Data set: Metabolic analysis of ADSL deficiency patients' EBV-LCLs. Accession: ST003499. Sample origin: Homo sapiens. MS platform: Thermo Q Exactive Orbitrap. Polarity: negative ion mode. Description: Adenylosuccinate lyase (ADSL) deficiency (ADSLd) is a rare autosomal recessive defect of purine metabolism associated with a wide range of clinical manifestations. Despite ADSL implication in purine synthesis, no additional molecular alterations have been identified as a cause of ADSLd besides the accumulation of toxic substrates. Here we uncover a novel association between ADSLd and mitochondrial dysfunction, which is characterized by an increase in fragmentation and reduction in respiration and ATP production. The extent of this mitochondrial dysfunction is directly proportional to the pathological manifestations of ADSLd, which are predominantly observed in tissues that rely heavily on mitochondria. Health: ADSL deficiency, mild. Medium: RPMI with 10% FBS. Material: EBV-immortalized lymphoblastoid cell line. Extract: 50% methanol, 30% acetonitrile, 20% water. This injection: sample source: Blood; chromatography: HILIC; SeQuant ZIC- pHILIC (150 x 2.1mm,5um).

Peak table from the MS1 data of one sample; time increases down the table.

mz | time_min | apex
127.051 | 11.26 | 8.0e4
306.034 | 11.26 | 7.8e4
190.072 | 11.26 | 5.5e4
219.190 | 11.26 | 4.7e4
96.977 | 11.28 | 4.5e5
154.062 | 11.28 | 2.1e5
293.176 | 11.28 | 1.5e5
243.088 | 11.28 | 8.4e4
211.098 | 11.28 | 5.9e4
158.944 | 11.28 | 4.8e4
144.030 | 11.28 | 4.8e4
186.077 | 11.28 | 4.6e4
112.041 | 11.30 | 2.8e5
236.078 | 11.30 | 1.7e5
156.067 | 11.30 | 1.6e5
363.091 | 11.30 | 9.9e4
190.018 | 11.30 | 9.2e4
393.988 | 11.30 | 6.7e4
241.108 | 11.30 | 5.9e4
244.119 | 11.30 | 5.9e4
198.023 | 11.30 | 5.7e4
226.109 | 11.30 | 5.2e4
219.088 | 11.30 | 5.0e4
269.212 | 11.30 | 4.7e4
216.088 | 11.30 | 4.5e4
334.126 | 11.33 | 5.0e5
300.049 | 11.33 | 4.5e5
76.970 | 11.33 | 4.2e5
343.064 | 11.33 | 7.8e4
183.077 | 11.33 | 6.6e4
219.141 | 11.33 | 4.8e4
218.067 | 11.33 | 4.8e4
319.126 | 11.35 | 4.8e5
404.105 | 11.35 | 3.6e5
122.025 | 11.35 | 1.6e5
181.072 | 11.35 | 5.8e4
247.083 | 11.35 | 4.6e4
83.036 | 11.37 | 7.9e4
253.145 | 11.37 | 6.7e4
114.936 | 11.37 | 6.3e4
